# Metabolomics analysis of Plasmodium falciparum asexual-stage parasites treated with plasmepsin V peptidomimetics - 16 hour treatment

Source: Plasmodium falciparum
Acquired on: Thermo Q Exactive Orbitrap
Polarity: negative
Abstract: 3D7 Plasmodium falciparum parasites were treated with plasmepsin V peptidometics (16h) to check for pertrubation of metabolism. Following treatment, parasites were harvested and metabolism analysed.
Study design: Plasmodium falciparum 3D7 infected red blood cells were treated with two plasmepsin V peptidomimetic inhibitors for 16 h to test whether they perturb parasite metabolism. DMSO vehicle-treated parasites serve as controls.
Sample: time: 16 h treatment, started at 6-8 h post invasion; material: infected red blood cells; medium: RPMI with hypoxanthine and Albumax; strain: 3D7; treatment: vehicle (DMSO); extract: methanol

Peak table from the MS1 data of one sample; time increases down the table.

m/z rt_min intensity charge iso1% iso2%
599.833 0.11 6.3e4 - - -
803.074 0.17 5.5e4 - - -
1085.309 0.17 4.8e4 - - -
754.419 0.19 6.6e4 - - -
1107.298 0.19 6.0e4 - - -
652.817 0.19 5.4e4 - - -
682.126 0.21 6.9e4 - - -
873.380 0.27 1.0e5 - - -
652.791 0.27 8.5e4 - - -
739.763 0.27 7.6e4 - - -
842.765 0.29 5.7e4 - - -
115.076 0.29 5.5e4 - - -
767.749 0.30 6.2e4 - - -
939.708 0.30 5.9e4 - - -
906.736 0.33 7.7e4 - - -
948.725 0.33 5.2e4 - - -
221.155 0.33 5.2e4 - - -
100.997 0.33 5.2e4 - - -
746.756 0.33 5.2e4 - - -
672.825 0.35 5.2e4 - - -
188.911 0.35 4.9e4 - - -
686.784 0.37 9.6e4 - - -
1116.639 0.37 6.9e4 - - -
817.398 0.37 6.8e4 - - -
666.282 0.38 1.1e5 - - -
705.799 0.40 1.1e5 - - -
724.774 0.40 7.1e4 - - -
730.787 0.40 6.7e4 - - -
860.383 0.40 6.2e4 - - -
790.072 0.40 5.2e4 - - -
630.836 0.42 1.1e5 - - -
829.424 0.43 6.3e4 - - -
648.119 0.43 6.0e4 - - -
100.979 0.45 6.5e4 - - -
228.970 0.45 6.1e4 - - -
984.174 0.45 5.8e4 - - -
738.114 0.46 9.4e4 - - -
845.229 0.46 7.7e4 - - -
188.968 0.46 6.9e4 - - -
803.071 0.46 5.3e4 - - -
683.774 0.46 5.3e4 - - -
122.983 0.46 4.8e4 - - -
689.455 0.50 5.4e4 - - -
652.816 0.51 7.1e4 - - -
904.765 0.51 5.0e4 - - -
822.753 0.53 8.9e4 - - -
919.699 0.53 5.9e4 - - -
188.917 0.53 5.8e4 - - -
875.737 0.53 5.3e4 - - -
860.050 0.54 1.4e5 - - -
727.780 0.54 8.5e4 - - -
599.833 0.56 6.3e4 - - -
515.850 0.58 9.9e4 - - -
932.694 0.58 5.6e4 - - -
739.263 0.59 1.0e5 - - -
732.429 0.59 6.2e4 - - -
931.193 0.59 5.9e4 - - -
747.790 0.61 7.7e4 - - -
661.452 0.61 5.9e4 - - -
1071.977 0.62 6.6e4 - - -
122.977 0.62 5.0e4 - - -
972.682 0.64 6.3e4 - - -
772.749 0.64 5.5e4 - - -
864.734 0.66 1.0e5 - - -
233.103 0.66 7.9e4 - - -
746.755 0.67 6.8e4 - - -
792.748 0.71 6.1e4 - - -
641.826 0.72 8.5e4 - - -
325.904 0.72 7.4e4 - - -
683.820 0.72 5.4e4 - - -
655.291 0.72 5.2e4 - - -
661.451 0.74 6.4e4 - - -
1015.676 0.77 5.5e4 - - -
652.821 0.82 9.4e4 - - -
125.900 0.82 7.1e4 - - -
122.958 0.83 6.8e4 - - -
100.979 0.83 6.1e4 - - -
732.428 0.83 5.0e4 - - -
984.176 0.85 6.6e4 - - -
719.096 0.85 5.4e4 - - -
845.729 0.85 5.2e4 - - -
188.907 0.87 7.3e4 - - -
738.114 0.87 6.3e4 - - -
100.973 0.87 6.0e4 - - -
906.737 0.88 7.9e4 - - -
648.120 0.88 7.7e4 - - -
898.212 0.88 5.9e4 - - -
228.969 0.88 5.1e4 - - -
227.167 0.91 5.0e4 - - -
288.157 0.91 4.9e4 - - -
928.719 0.93 6.6e4 - - -
220.147 0.93 5.4e4 - - -
992.692 0.93 5.1e4 - - -
560.317 0.95 9.6e4 - - -
303.909 0.95 8.1e4 - - -
822.754 0.95 7.9e4 - - -
100.979 0.95 7.6e4 - - -
504.860 0.95 6.8e4 - - -
633.798 0.95 6.1e4 - - -
790.078 0.95 5.4e4 - - -
723.460 0.95 4.9e4 - - -
580.315 0.96 1.0e5 - - -
188.962 0.96 5.2e4 - - -
860.049 0.98 1.4e5 - - -
1049.988 0.98 6.7e4 - - -
878.211 0.99 7.4e4 - - -
825.231 0.99 7.3e4 - - -
919.701 0.99 7.0e4 - - -
100.993 0.99 6.2e4 - - -
188.916 0.99 5.3e4 - - -
560.820 1.01 1.1e5 - - -
250.036 1.01 6.7e4 - - -
736.799 1.03 9.6e4 - - -
652.815 1.03 8.0e4 - - -
817.402 1.03 6.4e4 - - -
939.707 1.03 5.8e4 - - -
948.730 1.04 7.0e4 - - -
792.746 1.06 7.0e4 - - -
739.434 1.06 5.1e4 - - -
1037.155 1.06 4.9e4 - - -
695.463 1.07 5.9e4 - - -
961.693 1.09 5.5e4 - - -
312.011 1.09 4.9e4 - - -
171.139 1.11 8.3e4 - - -
864.731 1.11 7.3e4 - - -
845.731 1.11 5.8e4 - - -
100.974 1.11 5.6e4 - - -
524.868 1.11 5.3e4 - - -
144.111 1.11 4.9e4 - - -
122.952 1.12 5.7e4 - - -
747.790 1.14 9.5e4 - - -
96.970 1.14 5.1e4 - - -
813.737 1.15 1.3e5 - - -
746.756 1.15 6.5e4 - - -
738.115 1.17 6.8e4 - - -
1003.671 1.19 9.8e4 - - -
739.763 1.19 7.1e4 - - -
122.958 1.19 7.0e4 - - -
1116.637 1.20 8.9e4 - - -
1120.633 1.20 6.6e4 - - -
666.282 1.23 1.3e5 - - -
228.901 1.25 5.3e4 - - -
100.993 1.25 5.3e4 - - -
702.793 1.25 4.9e4 - - -
972.685 1.27 6.8e4 - - -
842.764 1.27 5.6e4 - - -
643.798 1.28 1.3e5 - - -
769.773 1.28 7.8e4 - - -
833.745 1.30 1.0e5 - - -
772.745 1.30 5.6e4 - - -
758.781 1.31 1.2e5 - - -
239.140 1.31 5.2e4 - - -
752.770 1.31 5.0e4 - - -
303.909 1.33 1.3e5 - - -
716.791 1.33 1.0e5 - - -
767.750 1.33 5.8e4 - - -
697.107 1.33 4.9e4 - - -
906.739 1.35 9.0e4 - - -
122.952 1.35 6.5e4 - - -
548.825 1.35 6.3e4 - - -
100.975 1.35 6.0e4 - - -
580.815 1.35 5.3e4 - - -
951.193 1.35 5.1e4 - - -
829.422 1.35 5.0e4 - - -
1056.654 1.36 8.9e4 - - -
100.979 1.36 7.5e4 - - -
984.176 1.36 6.5e4 - - -
630.834 1.36 5.4e4 - - -
683.821 1.36 5.3e4 - - -
228.908 1.38 1.1e5 - - -
1037.655 1.38 8.3e4 - - -
979.346 1.38 7.5e4 - - -
122.958 1.38 7.4e4 - - -
579.275 1.38 5.7e4 - - -
290.029 1.38 5.3e4 - - -
188.968 1.41 8.9e4 - - -
228.970 1.41 6.8e4 - - -
122.983 1.41 5.9e4 - - -
100.996 1.41 5.6e4 - - -
504.859 1.41 5.2e4 - - -
495.842 1.43 1.0e5 - - -
557.843 1.43 8.8e4 - - -
767.415 1.44 1.9e5 - - -
886.729 1.44 1.3e5 - - -
648.118 1.44 1.0e5 - - -
825.229 1.44 8.4e4 - - -
939.706 1.46 7.1e4 - - -
294.938 1.46 6.2e4 - - -
873.381 1.47 1.6e5 - - -
122.977 1.47 8.1e4 - - -
100.993 1.47 7.7e4 - - -
710.122 1.47 5.7e4 - - -
206.970 1.47 5.7e4 - - -
966.014 1.49 9.1e4 - - -
560.817 1.49 7.1e4 - - -
727.782 1.49 7.1e4 - - -
188.912 1.49 6.5e4 - - -
736.799 1.52 8.9e4 - - -
188.925 1.52 8.5e4 - - -
325.904 1.52 5.9e4 - - -
129.056 1.52 5.2e4 - - -
185.112 1.52 5.0e4 - - -
739.434 1.52 4.9e4 - - -
1071.977 1.54 7.1e4 - - -
772.748 1.54 6.3e4 - - -
284.267 1.55 6.9e4 - - -
1089.638 1.55 6.9e4 - - -
760.755 1.57 1.7e5 - - -
758.771 1.57 1.0e5 - - -
732.762 1.57 6.1e4 - - -
235.170 1.59 8.0e4 - - -
919.700 1.59 5.1e4 - - -
117.929 1.60 5.9e4 - - -
163.964 1.60 5.3e4 - - -
738.117 1.62 1.1e5 - - -
1049.987 1.62 1.0e5 - - -
928.719 1.62 6.0e4 - - -
754.753 1.62 5.0e4 - - -
732.429 1.63 7.0e4 - - -
381.203 1.63 7.0e4 - - -
790.073 1.63 6.0e4 - - -
792.745 1.63 5.3e4 - - -
188.925 1.65 1.1e5 - - -
557.843 1.65 9.4e4 - - -
686.281 1.65 8.9e4 - - -
845.730 1.65 5.7e4 - - -
221.155 1.65 5.5e4 - - -
100.978 1.67 6.1e4 - - -
727.779 1.68 6.7e4 - - -
630.834 1.68 5.4e4 - - -
705.799 1.70 1.0e5 - - -
1001.333 1.70 1.0e5 - - -
932.694 1.70 5.1e4 - - -
666.782 1.71 1.1e5 - - -
228.908 1.71 9.5e4 - - -
966.017 1.71 8.8e4 - - -
100.979 1.71 7.4e4 - - -
944.025 1.75 1.0e5 - - -
754.420 1.75 9.0e4 - - -
122.953 1.75 7.4e4 - - -
233.155 1.75 6.5e4 - - -
357.908 1.75 5.3e4 - - -
714.817 1.76 5.1e4 - - -
655.292 1.78 7.4e4 - - -
817.400 1.78 5.4e4 - - -
769.773 1.79 8.4e4 - - -
188.906 1.79 7.3e4 - - -
1037.657 1.79 6.8e4 - - -
683.773 1.79 5.8e4 - - -
188.968 1.81 1.2e5 - - -
652.791 1.81 1.0e5 - - -
864.728 1.81 9.6e4 - - -
228.969 1.81 8.0e4 - - -
122.983 1.81 8.0e4 - - -
641.825 1.81 7.8e4 - - -
122.977 1.81 7.3e4 - - -
100.997 1.81 6.8e4 - - -
719.096 1.81 6.6e4 - - -
683.820 1.81 6.6e4 - - -
228.901 1.81 6.3e4 - - -
789.406 1.83 2.4e5 - - -
772.248 1.83 1.0e5 - - -
792.247 1.83 9.0e4 - - -
130.087 1.83 5.1e4 - - -
188.916 1.84 8.4e4 - - -
686.782 1.84 6.0e4 - - -
238.109 1.84 5.2e4 - - -
950.692 1.86 1.8e5 - - -
833.745 1.86 8.9e4 - - -
825.061 1.86 5.4e4 - - -
579.276 1.86 5.1e4 - - -
855.729 1.87 9.8e4 - - -
732.761 1.87 8.2e4 - - -
1120.634 1.87 7.3e4 - - -
661.451 1.87 5.7e4 - - -
1116.639 1.89 8.8e4 - - -
783.464 1.89 6.4e4 - - -
580.815 1.89 6.2e4 - - -
684.110 1.89 5.2e4 - - -
537.832 1.91 1.4e5 - - -
739.262 1.91 8.9e4 - - -
789.786 1.91 6.3e4 - - -
836.753 1.92 5.0e4 - - -
236.105 1.92 4.9e4 - - -
866.719 1.94 1.2e5 - - -
822.755 1.94 9.0e4 - - -
931.194 1.94 7.5e4 - - -
100.979 1.94 7.3e4 - - -
379.890 1.94 6.9e4 - - -
122.958 1.94 6.5e4 - - -
233.155 1.94 5.6e4 - - -
557.843 1.95 7.8e4 - - -
820.780 1.95 6.2e4 - - -
630.834 1.95 5.6e4 - - -
873.382 1.97 1.2e5 - - -
188.917 1.97 8.3e4 - - -
641.825 1.97 7.0e4 - - -
845.732 1.97 5.7e4 - - -
94.981 1.99 2.1e5 - - -
928.718 1.99 5.6e4 - - -
948.730 1.99 5.5e4 - - -
91.639 2.00 8.0e4 - - -
250.037 2.00 6.6e4 - - -
221.155 2.00 5.3e4 - - -
613.300 2.02 1.2e5 - - -
122.977 2.02 9.3e4 - - -
702.794 2.02 7.7e4 - - -
524.868 2.02 7.2e4 - - -
420.878 2.03 9.3e4 - - -
944.024 2.03 8.5e4 - - -
599.834 2.03 8.1e4 - - -
1037.660 2.03 5.7e4 - - -
102.990 2.05 1.1e5 - - -
633.298 2.05 8.6e4 2 64 -
228.913 2.05 5.9e4 - - -
228.893 2.07 7.6e4 - - -
125.900 2.10 7.9e4 - - -
273.925 2.10 7.3e4 - - -
504.860 2.11 6.3e4 - - -
486.855 2.11 5.3e4 - - -
716.791 2.13 1.1e5 - - -
686.281 2.13 1.1e5 - - -
966.015 2.13 9.4e4 - - -
767.748 2.13 6.9e4 - - -
171.066 2.13 5.2e4 - - -
1003.671 2.15 1.1e5 - - -
739.433 2.15 5.6e4 - - -
188.922 2.16 1.5e5 - - -
122.958 2.16 8.5e4 - - -
228.888 2.16 7.9e4 - - -
122.951 2.16 7.2e4 - - -
683.821 2.16 6.2e4 - - -
188.907 2.18 1.1e5 - - -
228.969 2.18 1.1e5 - - -
878.212 2.18 8.2e4 - - -
312.011 2.18 5.9e4 - - -
206.983 2.18 5.2e4 - - -
294.959 2.18 5.2e4 - - -
898.211 2.19 8.0e4 - - -
762.485 2.19 6.4e4 - - -
580.315 2.21 1.2e5 2 38 -
738.115 2.21 7.6e4 - - -
825.227 2.21 7.5e4 - - -
188.968 2.23 1.1e5 - - -
730.787 2.23 7.0e4 - - -
213.186 2.23 5.7e4 - - -
739.763 2.24 8.8e4 - - -
122.983 2.24 8.3e4 - - -
1089.636 2.24 7.3e4 - - -
919.700 2.24 6.5e4 - - -
188.916 2.26 7.2e4 - - -
652.792 2.27 1.1e5 - - -
1142.619 2.27 9.7e4 - - -
727.782 2.27 7.8e4 - - -
297.153 2.27 7.6e4 - - -
754.421 2.27 7.4e4 - - -
557.843 2.29 8.2e4 - - -
168.962 2.29 7.8e4 - - -
992.690 2.29 5.4e4 - - -
560.817 2.29 5.1e4 - - -
717.445 2.30 5.7e4 - - -
206.930 2.30 5.3e4 - - -
683.773 2.32 8.7e4 - - -
825.063 2.32 8.6e4 - - -
710.123 2.32 7.1e4 - - -
290.030 2.32 6.2e4 - - -
1116.640 2.34 6.2e4 - - -
599.833 2.35 8.1e4 - - -
610.826 2.37 1.2e5 - - -
864.735 2.37 1.0e5 - - -
1037.158 2.37 7.2e4 2 95 -
780.761 2.39 1.6e5 - - -
277.145 2.39 7.4e4 - - -
939.705 2.39 6.5e4 - - -
124.002 2.39 5.8e4 - - -
878.714 2.39 5.0e4 - - -
474.314 2.40 8.8e4 - - -
679.505 2.40 8.7e4 - - -
122.977 2.40 7.3e4 - - -
294.938 2.40 6.6e4 - - -
852.721 2.40 6.4e4 - - -
792.746 2.40 5.2e4 - - -
716.793 2.42 9.9e4 - - -
758.764 2.42 9.1e4 - - -
100.993 2.42 7.1e4 - - -
150.998 2.42 5.3e4 - - -
1003.672 2.43 1.1e5 - - -
694.808 2.43 1.1e5 - - -
648.119 2.43 8.7e4 - - -
747.790 2.43 8.5e4 - - -
739.261 2.43 8.4e4 - - -
811.763 2.43 6.7e4 - - -
746.756 2.43 6.0e4 - - -
984.176 2.43 5.9e4 - - -
724.774 2.45 1.2e5 - - -
115.076 2.45 7.6e4 - - -
772.247 2.46 9.9e4 - - -
845.731 2.46 7.7e4 - - -
972.687 2.46 6.0e4 - - -
948.730 2.46 5.3e4 - - -
